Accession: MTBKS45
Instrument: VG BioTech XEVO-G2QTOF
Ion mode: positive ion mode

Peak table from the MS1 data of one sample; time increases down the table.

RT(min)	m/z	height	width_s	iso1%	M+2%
5.47	189.092	5.8e2	2	-	-
5.47	207.103	4.3e2	2	-	-
5.47	366.044	3.6e2	1	-	-
5.48	158.003	4.7e2	4	-	-
5.48	133.102	6.8e2	3	-	-
5.48	421.186	5.0e2	2	-	-
5.48	137.989	3.7e2	3	-	-
5.48	163.111	3.6e2	1	-	-
5.48	112.519	3.5e2	1	-	-
5.49	207.065	4.0e2	1	-	-
5.49	111.521	4.7e2	1	-	-
5.49	171.150	3.3e2	1	-	-
5.50	171.993	6.0e2	4	-	-
5.50	596.124	4.6e2	2	-	-
5.50	207.068	3.6e2	1	-	-
5.51	184.986	5.7e2	1	-	-
5.53	158.005	4.7e2	1	-	-
5.54	154.986	3.4e2	1	-	-
5.55	139.989	4.1e2	7	-	-
5.55	113.964	5.1e2	1	-	-
5.55	98.513	4.5e2	1	-	-
5.55	171.150	3.5e2	2	-	-
5.56	184.988	4.5e2	3	-	-
5.56	90.507	4.8e2	3	-	-
5.56	159.964	4.2e2	2	-	-
5.57	207.067	4.1e2	1	-	-
5.58	633.297	6.0e2	1	54	-
5.58	526.218	4.2e2	2	-	-
5.58	111.522	4.4e2	1	-	-
5.59	345.143	3.8e2	1	-	-
5.59	137.988	4.9e2	1	-	-
5.59	345.152	3.7e2	1	-	-
5.59	159.967	3.4e2	1	-	-
5.59	96.961	5.2e2	1	-	-
5.59	199.988	6.0e2	2	-	-
5.59	182.081	3.6e2	1	-	-
5.61	111.523	3.9e2	5	-	-
5.61	96.961	5.9e2	1	-	-
5.62	207.065	4.6e2	1	-	-
5.63	159.968	3.9e2	1	-	-
5.63	110.521	4.6e2	1	-	-
5.63	90.505	3.9e2	1	-	-
5.64	171.147	3.4e2	2	-	-
5.65	110.522	5.2e2	1	-	-
5.65	98.514	3.4e2	1	-	-
5.66	89.508	6.7e2	1	-	-
5.66	663.257	3.4e2	1	-	-
5.66	649.276	4.9e2	1	-	-
5.66	647.264	5.5e2	0	-	-
5.66	179.105	4.3e2	1	-	-
5.67	90.507	4.8e2	2	-	-
5.67	601.268	4.9e2	1	-	-
5.67	169.978	6.8e2	3	-	-
5.68	587.283	4.9e2	2	-	-
5.68	649.298	4.3e2	1	-	-
5.68	526.223	3.3e2	2	-	-
5.68	634.294	5.0e2	1	-	-
5.68	179.108	4.4e2	2	-	-
5.68	663.266	7.8e2	2	-	-
5.68	90.510	3.5e2	1	-	-
5.69	171.993	6.3e2	10	-	-
5.70	191.144	8.2e2	3	-	-
5.70	158.004	6.1e2	2	-	-
5.70	154.991	5.1e2	7	-	-
5.71	199.992	5.9e2	2	-	-
5.71	159.965	4.0e2	2	-	-
5.74	171.998	5.3e2	2	-	-
5.74	110.524	4.9e2	2	-	-
5.74	156.966	4.7e2	6	-	-
5.75	90.504	4.2e2	1	-	-
5.76	199.988	7.4e2	1	-	-
5.76	169.977	5.8e2	1	-	-
5.76	137.990	3.4e2	1	-	-
5.76	207.067	3.6e2	1	-	-
5.77	158.003	5.7e2	2	-	-
5.77	113.018	3.5e2	1	-	-
5.77	184.987	7.6e2	1	-	-
5.78	113.962	5.5e2	1	-	-
5.78	159.964	3.9e2	2	-	-
5.80	96.961	4.0e2	1	-	-
5.81	130.008	3.3e2	1	-	-
5.81	90.503	4.5e2	2	-	-
5.82	156.963	3.7e2	1	-	-
5.82	98.512	3.7e2	2	-	-
5.83	284.115	3.4e2	2	-	-
5.84	113.964	6.4e2	4	-	-
5.84	96.960	3.9e2	1	-	-
5.85	285.123	6.7e2	2	-	-
5.85	98.514	4.2e2	1	-	-
5.85	130.008	3.9e2	1	-	-
5.85	171.149	3.8e2	2	-	-
5.85	207.066	3.8e2	1	-	-
5.85	141.983	4.4e2	1	-	-
5.85	90.506	5.5e2	1	-	-
5.87	112.519	3.9e2	1	-	-
5.87	137.989	3.9e2	1	-	-
5.87	139.990	5.0e2	2	-	-
5.87	139.987	3.9e2	3	-	-
5.88	184.985	5.9e2	2	-	-
5.88	158.004	5.5e2	6	-	-
